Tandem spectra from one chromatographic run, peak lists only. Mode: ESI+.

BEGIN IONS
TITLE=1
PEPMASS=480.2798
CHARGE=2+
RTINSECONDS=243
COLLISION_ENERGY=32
72.0810 87
84.0446 139
84.0809 257
110.0716 534
129.1025 999
130.0503 80
147.0770 93
186.1242 192
234.1077 87
237.1257 142
240.1349 278
371.2283 111
419.2267 94
471.2769 189
480.2804 301
490.2628 197
589.3334 127
702.4180 100
END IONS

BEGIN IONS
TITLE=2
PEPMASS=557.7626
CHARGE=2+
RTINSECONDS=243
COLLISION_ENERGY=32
84.0446 249
84.0810 453
86.0966 270
110.0716 566
129.1024 855
201.1236 461
484.2391 269
526.2397 224
526.7470 393
527.2494 252
535.2470 491
535.7494 849
536.2530 325
548.7570 312
549.2610 271
551.2456 304
557.7599 999
653.8552 282
END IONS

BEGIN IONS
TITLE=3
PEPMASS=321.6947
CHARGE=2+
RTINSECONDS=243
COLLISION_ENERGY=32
72.0809 999
74.0601 305
84.0446 513
84.0806 359
85.0286 314
86.0965 578
88.0387 167
99.0807 138
129.1027 350
134.0443 212
155.1176 206
203.1015 352
209.1661 271
231.0979 181
238.1192 145
272.1785 137
285.1859 145
307.6968 178
END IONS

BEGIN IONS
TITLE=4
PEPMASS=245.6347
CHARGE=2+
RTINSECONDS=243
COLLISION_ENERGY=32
56.0499 217
74.0601 511
84.0445 392
84.0810 280
86.0966 179
129.1024 999
183.9129 257
186.1236 150
213.9603 73
217.9550 94
222.1242 67
234.1080 130
240.1345 387
258.1458 70
260.1972 109
371.2277 150
389.2389 110
419.2238 155
END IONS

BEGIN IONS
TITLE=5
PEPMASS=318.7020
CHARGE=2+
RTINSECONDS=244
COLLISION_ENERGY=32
60.0809 144
69.0699 207
84.0808 257
85.0286 410
86.0965 640
97.0650 157
110.0713 361
115.0754 529
156.0771 307
157.0840 175
241.1063 413
256.1870 396
265.1910 586
265.6936 177
286.6795 166
296.7069 999
297.2083 338
352.2467 216
END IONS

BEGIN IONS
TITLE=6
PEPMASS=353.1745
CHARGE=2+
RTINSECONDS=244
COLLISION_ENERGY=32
72.0807 164
74.0599 110
84.0442 148
84.0808 446
86.0965 928
88.0391 474
129.1023 999
130.0497 73
132.1021 343
175.0706 183
186.1219 68
205.1002 83
240.1348 92
272.1768 98
287.6245 87
490.2637 88
503.2810 103
574.2440 156
END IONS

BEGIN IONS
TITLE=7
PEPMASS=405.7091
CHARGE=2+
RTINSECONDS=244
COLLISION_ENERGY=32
60.0447 196
84.0448 251
84.0808 768
86.0964 864
87.0552 182
88.0396 214
110.0716 999
129.1024 654
136.0766 240
156.0774 304
164.0821 877
201.1255 341
292.1391 162
318.1667 160
375.1972 180
382.7047 271
383.7120 572
384.2144 176
END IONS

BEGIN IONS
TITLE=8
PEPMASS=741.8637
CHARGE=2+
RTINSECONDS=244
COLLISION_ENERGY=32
110.0714 138
129.1023 127
142.1230 48
157.0973 67
185.0919 49
187.1442 525
215.1389 78
216.0984 55
218.1497 75
570.2958 48
590.2729 71
626.2874 49
634.7974 999
635.2980 525
635.7958 125
741.8685 504
1268.5917 127
1269.5884 64
END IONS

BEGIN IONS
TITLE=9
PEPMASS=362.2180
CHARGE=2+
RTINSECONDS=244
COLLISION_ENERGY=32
84.0444 152
84.0813 802
84.0912 138
110.0715 437
129.1025 269
156.0773 205
231.7434 163
256.1881 176
264.1899 139
273.1888 171
287.1855 835
287.6892 341
295.7016 252
352.2578 152
353.2167 450
362.2213 999
379.1949 147
481.3199 169
END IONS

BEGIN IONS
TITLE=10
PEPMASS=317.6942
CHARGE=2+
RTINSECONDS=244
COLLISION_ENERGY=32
84.0809 362
85.0285 216
86.0966 165
110.0716 195
115.0754 228
156.0775 166
241.1066 256
255.1782 113
263.1742 117
264.1826 138
277.1732 82
286.1783 315
286.6811 122
295.1838 113
308.6908 103
317.6942 999
350.2325 113
479.3129 97
END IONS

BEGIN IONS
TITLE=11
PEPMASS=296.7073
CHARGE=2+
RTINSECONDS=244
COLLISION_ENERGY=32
265.0197 65
266.9946 42
281.0511 207
283.0303 165
299.0618 999
END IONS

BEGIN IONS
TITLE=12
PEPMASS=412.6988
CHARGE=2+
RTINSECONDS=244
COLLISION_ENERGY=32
84.0807 327
86.0964 686
88.0391 148
110.0715 963
129.1024 464
141.1018 132
156.0764 224
156.1031 113
159.0765 148
183.1123 114
201.1234 999
374.8745 89
436.2526 142
468.5850 100
468.9154 109
474.5930 695
474.9218 219
493.2785 92
END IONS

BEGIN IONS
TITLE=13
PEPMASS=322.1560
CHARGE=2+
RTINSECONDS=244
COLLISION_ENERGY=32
72.0809 155
83.2090 71
84.0443 202
84.0805 204
86.0964 205
92.0835 81
95.0603 93
101.0708 98
110.0714 999
129.1018 213
134.0457 74
218.8672 104
255.1999 75
258.8549 76
278.2004 85
294.0353 81
302.7798 131
304.1772 411
END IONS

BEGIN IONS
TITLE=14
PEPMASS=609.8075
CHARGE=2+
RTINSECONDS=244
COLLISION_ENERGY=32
86.0962 154
101.0710 90
110.0716 715
129.1023 568
156.0776 140
201.1228 90
205.0979 169
216.1379 112
249.0960 131
267.1092 131
344.2288 111
571.2791 97
576.3069 90
591.3395 126
592.3159 144
600.8228 160
601.3253 127
609.8109 999
END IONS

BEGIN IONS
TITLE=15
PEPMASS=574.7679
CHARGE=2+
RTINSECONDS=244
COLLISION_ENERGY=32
84.0807 264
86.0961 239
88.0396 110
110.0712 999
129.1019 477
156.0760 129
176.0762 105
201.1243 283
241.4198 123
549.5516 157
550.2383 159
574.7627 165
897.0101 124
1075.9775 103
END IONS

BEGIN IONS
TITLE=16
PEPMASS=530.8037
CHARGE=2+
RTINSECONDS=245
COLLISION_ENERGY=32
84.0809 147
86.0964 334
88.0393 106
110.0715 919
129.1024 329
141.1026 83
156.0770 502
183.1134 85
201.1236 999
229.1180 162
454.9239 99
524.9557 111
525.2933 137
532.8018 125
589.3399 86
624.8646 100
681.8819 287
682.3815 200
END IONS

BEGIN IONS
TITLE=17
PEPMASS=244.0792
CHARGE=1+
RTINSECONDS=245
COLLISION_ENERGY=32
70.0654 999
95.9058 388
196.9315 451
226.0695 621
229.9280 506
230.0032 928
END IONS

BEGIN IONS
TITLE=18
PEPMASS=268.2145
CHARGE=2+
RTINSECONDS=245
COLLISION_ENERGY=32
58.0654 241
84.0809 264
98.0964 57
112.1121 328
205.1215 55
213.1622 131
222.1681 72
250.6964 269
251.1965 85
259.2121 66
259.7015 999
260.2029 253
268.2144 956
317.2112 41
389.2791 73
390.2733 42
407.2917 221
478.3665 75
END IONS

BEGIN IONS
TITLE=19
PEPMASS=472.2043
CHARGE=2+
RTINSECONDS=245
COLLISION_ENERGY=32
70.0653 127
84.0808 196
88.0394 119
110.0715 999
129.1023 236
130.0659 131
175.1191 298
253.0933 193
357.6698 515
358.1704 150
415.1821 136
420.1728 161
454.2810 269
462.2448 297
463.2001 131
463.6913 331
464.1940 150
577.2715 330
END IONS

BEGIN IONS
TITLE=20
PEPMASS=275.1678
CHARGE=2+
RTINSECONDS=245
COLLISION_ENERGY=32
84.0808 144
110.0714 241
129.1024 139
130.0864 72
225.1217 45
234.1567 149
234.6519 48
243.1609 547
243.6586 197
252.1652 933
252.6665 254
266.1640 127
275.1665 999
376.2467 77
394.2578 60
END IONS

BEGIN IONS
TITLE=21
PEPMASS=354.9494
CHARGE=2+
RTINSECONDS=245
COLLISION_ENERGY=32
72.0809 318
74.0604 215
84.0448 160
84.0807 434
86.0969 125
110.0716 415
129.1024 999
147.0768 60
156.0779 120
186.1252 148
203.1037 77
234.1095 68
240.1348 87
272.1803 137
344.1969 65
419.2295 114
472.2731 74
490.2638 132
END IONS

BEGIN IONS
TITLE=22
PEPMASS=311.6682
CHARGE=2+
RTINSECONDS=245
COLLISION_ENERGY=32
56.0498 134
72.0809 260
74.0601 530
84.0445 320
84.0809 463
86.0967 164
129.1024 999
165.0558 91
186.1245 202
203.1018 148
231.0981 94
240.1345 98
272.1799 90
293.6570 99
302.6640 139
338.2093 116
362.2045 172
467.2527 101
END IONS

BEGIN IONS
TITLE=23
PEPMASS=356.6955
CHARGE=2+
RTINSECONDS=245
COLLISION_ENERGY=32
60.0450 57
65.8698 48
70.0654 135
83.0608 51
84.0812 413
110.0716 999
111.0745 102
129.0663 42
129.1026 522
130.0512 103
130.1066 84
147.0770 186
156.0764 229
187.9299 48
211.1438 71
244.1294 418
340.8697 64
530.6818 51
END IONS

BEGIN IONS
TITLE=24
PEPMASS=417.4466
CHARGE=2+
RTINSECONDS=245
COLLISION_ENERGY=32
84.0809 320
86.0965 370
110.0715 999
129.1024 470
156.0770 373
157.1338 275
201.1241 122
266.1613 52
267.1089 51
322.1881 50
355.5364 197
355.8714 89
393.2345 86
411.2383 57
464.2760 68
499.2589 52
532.8020 135
533.3055 79
END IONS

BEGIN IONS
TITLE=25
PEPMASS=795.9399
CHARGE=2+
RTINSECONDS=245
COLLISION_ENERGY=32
110.0714 190
129.1025 86
156.0770 140
201.1236 79
229.1178 36
249.0984 25
266.1600 31
267.1090 27
343.1611 50
414.1982 48
718.4101 26
718.9001 18
727.4091 26
786.9481 26
787.4359 36
795.9305 999
927.5291 21
1064.5851 19
END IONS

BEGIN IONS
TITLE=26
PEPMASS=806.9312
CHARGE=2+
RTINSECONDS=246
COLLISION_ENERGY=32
129.1025 25
156.0768 99
201.1233 70
229.1190 25
249.0965 16
343.1628 31
414.2006 24
729.4030 25
729.8991 17
738.4044 53
738.8894 29
749.4255 23
797.9268 19
798.4123 30
806.9246 999
949.5310 25
1086.5889 23
1329.7347 16
END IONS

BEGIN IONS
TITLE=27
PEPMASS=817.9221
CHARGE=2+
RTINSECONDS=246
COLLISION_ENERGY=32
618.8364 14
676.3596 49
676.8561 18
685.3611 15
691.8799 70
692.3775 33
727.3821 18
740.3907 26
740.8781 37
741.3606 14
749.3952 308
749.8805 152
760.4114 58
760.9029 34
795.9097 13
808.9060 23
809.4086 29
817.9121 999
END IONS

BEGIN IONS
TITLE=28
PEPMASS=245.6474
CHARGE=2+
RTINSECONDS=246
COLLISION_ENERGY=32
56.0500 262
74.0602 559
84.0444 475
84.0804 336
86.0962 187
104.1063 172
113.0355 302
129.1022 999
183.9128 843
199.9433 211
201.9216 190
203.9371 156
213.9587 222
217.9525 362
227.9374 151
240.1339 461
260.1927 154
389.2401 165
END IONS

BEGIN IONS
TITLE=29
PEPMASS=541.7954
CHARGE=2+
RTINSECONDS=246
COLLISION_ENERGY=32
75.0442 247
84.0812 296
86.0968 251
105.0665 141
110.0712 999
113.9521 114
126.0554 363
129.1030 458
138.0556 229
144.0665 241
156.0781 420
186.0801 244
201.1245 312
204.0872 218
302.7826 163
451.1546 127
716.6302 137
825.4249 272
END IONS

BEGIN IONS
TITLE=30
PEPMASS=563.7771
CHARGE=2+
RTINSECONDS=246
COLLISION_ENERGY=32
84.0445 239
86.0966 253
110.0717 999
121.0287 318
126.0550 537
129.1023 333
138.0545 402
144.0654 405
156.0771 480
186.0761 339
201.1235 663
204.0871 296
274.0923 440
531.6320 363
599.3227 413
796.4441 328
796.9403 789
797.4367 262
END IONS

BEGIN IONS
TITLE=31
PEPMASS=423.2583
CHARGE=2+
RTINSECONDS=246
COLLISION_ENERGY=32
70.0653 246
74.0600 130
84.0445 75
84.0809 478
101.0709 65
110.0716 82
129.1024 681
130.0863 113
140.0705 110
147.1128 127
203.1029 263
204.1354 175
231.0979 130
275.1715 165
374.2399 89
423.2584 999
487.3268 92
615.4182 109
END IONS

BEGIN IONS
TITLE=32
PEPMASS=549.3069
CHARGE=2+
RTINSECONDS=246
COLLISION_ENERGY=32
84.0809 153
86.0962 34
110.0714 105
129.1024 332
156.0777 53
201.1238 43
203.1032 111
222.1246 42
240.1365 31
429.7434 32
529.3071 73
534.2662 58
534.5941 30
540.3032 34
543.2744 38
549.3068 999
657.4085 28
858.4738 32
END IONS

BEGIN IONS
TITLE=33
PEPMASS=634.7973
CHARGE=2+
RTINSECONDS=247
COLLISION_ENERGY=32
101.0709 68
105.0663 37
110.0714 124
129.1023 112
157.0974 76
185.0924 43
216.0979 45
218.1502 66
241.0821 24
295.1411 30
433.2411 32
570.2963 40
586.2734 38
590.2733 84
590.7690 35
625.7905 59
626.2877 78
634.7975 999
END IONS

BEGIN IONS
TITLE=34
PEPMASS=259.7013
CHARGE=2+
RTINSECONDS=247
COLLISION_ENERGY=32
58.0653 66
84.0808 206
112.1120 342
138.6257 37
160.0609 68
164.8989 43
183.9134 77
196.1336 57
213.1626 114
213.9221 55
214.1435 191
222.1680 82
227.9380 101
250.6958 409
251.1956 103
259.7018 999
389.2834 85
407.2902 162
END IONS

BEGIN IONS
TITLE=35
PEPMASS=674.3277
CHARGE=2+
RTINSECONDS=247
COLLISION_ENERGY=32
101.0710 48
129.1023 124
199.0718 30
227.0658 98
240.1344 39
302.0949 32
337.1515 50
355.1639 84
477.2410 46
552.2936 95
552.7901 34
576.3088 85
665.3245 166
665.8269 104
674.3297 999
691.3409 103
819.4337 81
947.4986 69
END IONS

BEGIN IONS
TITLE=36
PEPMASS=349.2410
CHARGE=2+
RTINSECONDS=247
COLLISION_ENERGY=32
70.0654 200
72.0810 238
84.0447 248
84.0812 405
89.1784 223
98.0972 417
110.0712 297
176.0926 710
178.6391 201
212.1572 211
221.1558 288
280.2119 999
302.7987 271
331.2355 423
335.0977 221
340.2352 667
449.4746 247
504.3878 488
END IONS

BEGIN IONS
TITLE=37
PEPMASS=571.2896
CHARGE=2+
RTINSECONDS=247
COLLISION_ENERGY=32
84.0805 34
86.0965 11
110.0718 51
129.1024 41
129.1386 11
142.8094 12
547.2789 18
547.7590 12
550.2656 19
553.7650 15
556.2882 81
556.7859 37
562.2791 67
562.7751 71
563.2834 24
571.2887 999
665.3305 13
762.3663 17
END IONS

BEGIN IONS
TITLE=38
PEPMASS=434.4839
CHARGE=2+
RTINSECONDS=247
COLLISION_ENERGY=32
70.0651 88
84.0811 359
86.0962 542
88.0392 242
110.0717 929
129.1025 591
141.1018 97
156.0776 340
158.0922 115
183.1130 92
186.0874 87
201.1236 999
203.1020 100
229.1185 84
490.9278 167
491.2649 121
509.3031 129
637.3863 103
END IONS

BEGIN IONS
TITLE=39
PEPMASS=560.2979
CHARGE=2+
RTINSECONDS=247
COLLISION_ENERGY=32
84.0808 47
110.0713 52
121.8970 17
129.1027 59
140.0676 23
203.1032 42
225.8904 16
235.2737 18
290.1114 19
516.7883 39
551.2949 24
551.7829 40
560.2947 999
604.3530 19
806.8889 22
807.4212 27
828.8938 57
829.3904 39
END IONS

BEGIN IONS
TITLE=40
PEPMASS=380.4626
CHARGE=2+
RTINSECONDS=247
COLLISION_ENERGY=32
70.0653 999
84.0437 263
84.0811 567
86.0966 470
101.0707 259
110.0715 585
129.1029 499
142.1246 140
143.1181 299
187.1434 887
354.1522 183
369.9207 143
376.4202 256
376.6662 232
412.4958 143
436.1798 375
436.5138 206
605.2354 248
END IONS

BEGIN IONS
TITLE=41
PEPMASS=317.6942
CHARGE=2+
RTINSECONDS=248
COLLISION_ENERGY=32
60.0809 149
69.0703 178
84.0810 319
85.0287 361
86.0965 739
97.0648 190
110.0714 166
115.0756 432
139.0756 134
183.1134 131
201.1241 243
205.0816 250
229.1185 418
241.1073 545
263.1761 114
286.1785 336
317.6945 999
350.2366 122
END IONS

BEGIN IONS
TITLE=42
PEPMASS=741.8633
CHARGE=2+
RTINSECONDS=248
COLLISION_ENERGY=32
110.0714 111
129.1021 117
157.0971 70
185.0921 42
187.1442 439
215.1387 72
216.0990 45
218.1498 67
433.2374 42
570.2928 46
590.2771 62
625.7966 45
626.2801 52
634.7970 999
635.2958 328
741.8666 565
1268.5995 118
1269.5991 45
END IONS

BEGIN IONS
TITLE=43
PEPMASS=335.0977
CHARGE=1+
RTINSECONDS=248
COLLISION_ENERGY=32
81.0698 103
156.9634 70
159.0475 244
174.9731 277
177.0573 69
194.9787 52
199.0103 84
208.9940 44
212.9877 142
219.0130 173
237.0235 104
261.0606 999
279.0714 163
317.0829 48
335.1020 666
END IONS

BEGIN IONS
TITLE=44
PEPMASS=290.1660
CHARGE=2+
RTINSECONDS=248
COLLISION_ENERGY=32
70.0653 999
86.0965 109
110.0715 692
116.0708 388
150.0666 53
156.0770 77
156.1032 44
202.1077 102
218.6374 50
235.1191 72
240.1341 43
244.1204 115
290.1659 283
367.2068 84
395.2009 97
464.2618 54
END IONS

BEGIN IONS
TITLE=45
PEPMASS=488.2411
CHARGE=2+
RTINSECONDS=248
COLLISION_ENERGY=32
72.0809 999
84.0442 430
84.0812 285
88.0393 238
101.0712 322
110.0715 170
129.1024 636
130.0501 480
147.0772 658
173.0555 201
217.0832 156
226.1205 151
234.1094 411
239.1507 170
240.1363 150
244.1297 175
272.1241 281
704.3594 192
END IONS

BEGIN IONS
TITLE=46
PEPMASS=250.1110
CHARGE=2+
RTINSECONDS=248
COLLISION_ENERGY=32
53.9752 413
64.8206 374
70.0653 363
84.0804 395
86.0967 621
88.0386 416
110.0709 596
186.0211 500
206.9795 999
218.9810 560
225.3737 395
232.0737 783
235.9533 458
236.9913 658
END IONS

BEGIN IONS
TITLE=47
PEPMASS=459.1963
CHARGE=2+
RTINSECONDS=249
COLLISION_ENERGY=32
84.0447 170
84.0810 242
86.0971 120
101.0709 135
102.0553 111
110.0716 999
129.1021 437
130.0502 134
147.0770 140
156.0777 107
185.0931 179
229.0808 159
262.1410 112
323.0966 102
373.1702 108
436.7261 231
437.2206 123
452.2242 131
END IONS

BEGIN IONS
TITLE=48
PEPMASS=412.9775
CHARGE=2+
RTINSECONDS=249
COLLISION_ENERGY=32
84.0809 365
86.0964 687
87.0554 106
88.0392 260
110.0714 994
129.1022 447
141.1030 145
156.0774 180
158.0927 149
201.1233 999
301.1421 144
436.2484 155
436.5832 108
468.5853 126
468.9198 107
474.2697 251
474.5975 326
474.9278 175
END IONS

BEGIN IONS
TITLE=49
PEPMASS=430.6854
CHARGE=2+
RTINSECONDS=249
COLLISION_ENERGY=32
72.0809 232
84.0444 262
84.0808 428
88.0394 279
101.0709 202
102.0553 191
110.0728 181
129.1024 999
152.0570 527
154.0501 510
201.1235 192
239.1511 179
240.1337 307
262.1393 313
271.0937 165
328.1136 184
373.1747 238
546.2902 181
END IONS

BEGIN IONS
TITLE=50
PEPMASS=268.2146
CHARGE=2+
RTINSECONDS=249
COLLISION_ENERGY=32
58.0654 230
84.0809 272
98.0962 52
112.1120 346
156.0763 52
213.1607 138
213.6631 49
222.1654 63
250.6962 275
251.2000 91
259.2114 85
259.7013 999
260.2020 279
268.2143 966
389.2795 71
407.2894 246
408.2892 56
478.3612 94
END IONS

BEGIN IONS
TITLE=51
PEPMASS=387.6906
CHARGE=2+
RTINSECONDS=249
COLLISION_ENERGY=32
84.0444 273
86.0965 999
87.0555 139
88.0391 226
132.1021 526
195.0792 73
201.1218 120
212.1016 74
237.0978 98
247.1286 144
254.1245 227
271.1521 191
322.1414 95
400.1989 120
417.2205 89
528.2454 148
626.2480 105
643.2850 268
END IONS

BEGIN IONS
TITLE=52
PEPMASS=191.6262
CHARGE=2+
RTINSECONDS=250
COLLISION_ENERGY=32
83.9299 50
86.0964 710
102.9482 52
110.0714 279
116.9640 52
127.9561 283
141.9358 91
144.9582 162
145.9664 382
156.0770 999
157.0794 60
159.9463 168
162.9696 61
163.9767 86
166.0614 53
177.9569 252
251.1502 133
269.1609 158
END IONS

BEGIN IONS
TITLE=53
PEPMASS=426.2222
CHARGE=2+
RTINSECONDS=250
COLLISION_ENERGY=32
84.0809 247
86.0965 613
87.0554 190
101.0712 120
110.0715 405
129.1023 462
132.1023 135
176.0821 257
221.1033 803
249.0983 899
360.6736 136
361.1690 174
369.6786 116
377.1566 281
403.7125 175
417.7104 289
426.2221 999
478.2050 115
END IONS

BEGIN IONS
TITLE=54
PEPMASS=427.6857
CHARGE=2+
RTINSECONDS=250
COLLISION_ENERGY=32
72.0811 96
84.0448 69
84.0811 64
86.0968 165
110.0715 807
129.1029 102
156.0769 493
213.1250 147
221.1035 144
222.1062 62
241.1286 72
249.0978 148
250.1018 90
335.1693 287
335.6724 65
405.6909 999
406.1921 279
655.3051 68
END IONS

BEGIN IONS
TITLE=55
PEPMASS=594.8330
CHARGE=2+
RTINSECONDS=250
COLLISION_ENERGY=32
84.0445 129
84.0808 356
129.1023 999
130.0500 155
140.0706 121
147.0766 200
184.1081 100
186.1239 228
212.1027 106
217.0817 82
234.1085 212
240.1342 132
419.2256 80
490.2629 114
585.8298 379
586.3230 558
586.8176 180
594.8340 939
END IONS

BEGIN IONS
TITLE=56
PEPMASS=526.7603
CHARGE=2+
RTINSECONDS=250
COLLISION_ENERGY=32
84.0444 394
84.0806 283
86.0965 494
87.0552 151
101.0706 147
110.0716 902
129.1026 452
130.0506 143
147.0762 127
158.0920 227
229.1196 152
269.1256 136
439.2146 132
439.7131 159
474.7306 119
496.2519 260
504.7664 999
505.2654 472
END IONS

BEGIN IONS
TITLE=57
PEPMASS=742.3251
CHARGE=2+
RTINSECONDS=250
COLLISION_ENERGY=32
110.0714 121
129.1024 247
157.0968 131
185.0920 83
187.1443 427
215.1391 86
218.1500 70
295.1408 104
445.2415 180
621.2753 70
629.7890 216
630.2837 96
634.7980 999
635.2975 501
635.7947 115
703.3383 79
946.4207 94
1268.5890 118
END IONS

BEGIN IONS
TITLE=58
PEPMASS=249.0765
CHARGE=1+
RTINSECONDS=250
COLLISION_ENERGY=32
84.9595 42
174.9005 50
192.9110 24
220.9077 24
231.0664 43
234.9513 140
249.0761 999
END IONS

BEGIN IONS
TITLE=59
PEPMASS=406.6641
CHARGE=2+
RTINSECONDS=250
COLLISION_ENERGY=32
70.0288 297
70.0657 229
72.0808 999
84.0445 158
84.0811 222
101.0713 255
110.0712 308
129.1024 628
145.0616 155
213.1253 219
226.1195 194
341.1180 157
390.2097 216
397.6611 149
406.6627 611
465.2429 240
465.7385 262
477.2421 388
END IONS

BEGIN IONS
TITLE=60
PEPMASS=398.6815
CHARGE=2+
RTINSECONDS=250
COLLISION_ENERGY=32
72.0808 394
84.0445 99
84.0806 456
86.0964 565
87.0555 102
88.0391 250
110.0716 691
129.1023 999
130.1055 219
141.1021 88
156.0773 280
158.0933 106
183.1142 111
201.1235 814
391.8887 156
449.2442 90
454.9298 266
455.2558 197
END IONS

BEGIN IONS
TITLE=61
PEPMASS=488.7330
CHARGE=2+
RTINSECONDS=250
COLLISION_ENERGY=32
72.0809 999
84.0445 287
84.0809 151
101.0710 99
102.0550 139
106.0500 596
129.1024 353
187.1080 80
226.1187 96
239.1504 106
240.1344 130
284.0879 83
337.1508 155
355.1613 424
377.6717 98
383.1563 115
754.3365 218
853.4041 78
END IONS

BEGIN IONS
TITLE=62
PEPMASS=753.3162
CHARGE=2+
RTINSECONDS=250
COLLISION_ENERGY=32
129.1025 740
142.1222 186
143.1169 193
157.0981 190
187.1435 999
245.3556 205
254.4839 196
613.8134 229
614.2995 201
640.7803 285
645.7911 981
646.2953 570
675.2495 370
744.8087 337
882.6860 214
1193.5251 260
1290.6000 358
1291.5615 316
END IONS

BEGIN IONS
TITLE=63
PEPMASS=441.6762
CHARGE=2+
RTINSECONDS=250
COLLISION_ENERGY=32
66.9010 216
70.0650 425
72.0808 328
72.8206 216
84.0448 450
84.0808 573
86.0966 412
110.0717 880
129.1037 388
227.0988 244
310.1308 467
419.6789 999
END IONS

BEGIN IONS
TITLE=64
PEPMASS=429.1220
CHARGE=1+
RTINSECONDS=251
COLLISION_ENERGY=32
72.0811 19
84.0438 11
84.0803 12
86.0961 14
110.0713 29
129.1024 8
156.0786 7
187.1073 19
201.1232 6
215.1012 9
217.0498 8
235.0628 9
302.7913 6
342.1699 10
393.0992 18
411.1089 47
429.1218 999
END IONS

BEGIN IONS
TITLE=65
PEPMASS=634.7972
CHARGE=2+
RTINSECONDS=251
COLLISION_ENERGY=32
101.0705 88
105.0657 44
110.0715 362
129.1024 237
136.0752 57
156.0771 63
157.0969 81
216.0973 68
218.1482 74
586.2753 47
590.2684 91
590.7748 53
625.7896 39
626.2939 97
631.2939 44
634.7914 999
732.8473 40
795.3759 50
END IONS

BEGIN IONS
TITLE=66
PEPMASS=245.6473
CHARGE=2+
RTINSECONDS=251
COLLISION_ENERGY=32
74.0602 364
84.0442 246
84.0806 179
85.0282 286
86.0963 172
113.0344 342
129.1026 601
183.9122 999
185.9288 155
199.9439 285
201.9221 363
203.9366 174
213.9596 284
217.9534 532
218.8676 162
227.9371 199
231.9702 239
240.1357 306
END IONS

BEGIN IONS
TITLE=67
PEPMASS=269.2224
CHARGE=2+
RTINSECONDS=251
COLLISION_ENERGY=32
58.0654 240
84.0808 217
112.1121 291
165.1327 55
195.6595 49
214.1694 87
223.1747 73
242.6984 78
251.7039 279
252.2052 85
260.2155 98
260.7094 977
261.2111 269
269.2225 999
391.2958 65
392.2830 51
409.3068 214
480.3810 89
END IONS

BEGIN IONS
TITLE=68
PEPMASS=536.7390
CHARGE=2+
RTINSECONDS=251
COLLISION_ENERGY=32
84.0445 267
84.0808 260
101.0710 269
110.0716 450
112.1122 367
129.1029 129
129.1385 242
136.0757 152
155.0815 239
167.0928 120
183.0766 182
195.0872 152
276.1554 150
311.1350 271
409.3060 212
463.3540 130
470.2363 117
536.7384 999
END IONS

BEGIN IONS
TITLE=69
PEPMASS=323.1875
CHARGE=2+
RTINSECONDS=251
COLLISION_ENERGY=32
70.0653 78
84.0446 63
86.0967 100
90.0552 102
112.0867 44
115.0866 69
175.1194 57
248.6412 54
257.6404 107
258.1394 33
258.6658 42
266.6452 387
267.1475 91
288.2039 48
305.1749 37
314.1825 214
314.6795 79
323.1866 999
END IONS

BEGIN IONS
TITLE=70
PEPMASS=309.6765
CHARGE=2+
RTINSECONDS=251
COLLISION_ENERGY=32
74.0602 86
84.0444 426
84.0808 384
86.0965 734
101.0710 114
102.0552 186
129.1023 999
132.1020 238
140.0706 263
184.1084 117
185.0915 148
212.1023 121
240.1341 279
260.1971 194
292.1592 110
300.6712 570
301.1714 193
371.2296 94
END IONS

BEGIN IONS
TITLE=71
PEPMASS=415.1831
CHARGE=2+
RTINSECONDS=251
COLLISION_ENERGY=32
70.0653 95
110.0714 741
130.0655 125
136.0868 131
158.0925 87
175.1191 253
225.0989 231
235.0828 111
236.0661 182
253.0931 596
357.6689 293
358.1714 85
397.6634 118
406.1772 266
406.6728 140
415.1827 999
462.2450 268
577.2738 358
END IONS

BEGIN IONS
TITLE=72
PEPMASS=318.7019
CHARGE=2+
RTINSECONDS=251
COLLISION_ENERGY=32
84.0808 394
110.0712 133
130.0867 77
156.0769 105
256.1856 99
264.1834 107
265.1913 85
273.1883 91
278.1815 81
287.1862 299
287.6875 95
295.6996 59
296.1939 106
309.6967 110
318.7020 999
334.2375 78
352.2484 101
481.3272 68
END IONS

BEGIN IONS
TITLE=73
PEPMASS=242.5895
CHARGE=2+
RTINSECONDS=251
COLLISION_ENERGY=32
112.0369 159
121.5439 52
135.0491 73
153.0499 145
162.0729 54
171.0790 208
183.9124 201
184.5848 106
188.5857 88
192.5642 55
197.5919 999
198.0931 141
206.5971 418
207.0989 74
224.0903 172
227.9376 80
233.5833 122
242.5895 569
END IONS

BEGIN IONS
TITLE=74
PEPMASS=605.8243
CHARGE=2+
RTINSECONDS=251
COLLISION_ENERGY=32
84.0447 103
84.0809 130
101.0709 45
110.0719 103
129.1024 221
130.0501 57
140.0704 77
184.1087 68
212.1049 47
512.2441 50
588.3061 75
596.8217 382
597.3125 556
597.8052 177
605.8248 999
611.3138 60
724.3969 82
981.5347 60
END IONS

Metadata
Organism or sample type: Homo sapiens
MS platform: Thermo Q Exactive HF-X Orbitrap
Preparation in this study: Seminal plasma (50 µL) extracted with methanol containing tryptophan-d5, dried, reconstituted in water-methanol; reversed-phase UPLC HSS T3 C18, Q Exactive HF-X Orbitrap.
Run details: material: seminal plasma; clinical group: normal semen quality; birth outcome: Not-live birth; chromatography: Reversed phase; Acquity UPLC HSS T3 C18 (100 x 2.1mm, 1.8um)
Project: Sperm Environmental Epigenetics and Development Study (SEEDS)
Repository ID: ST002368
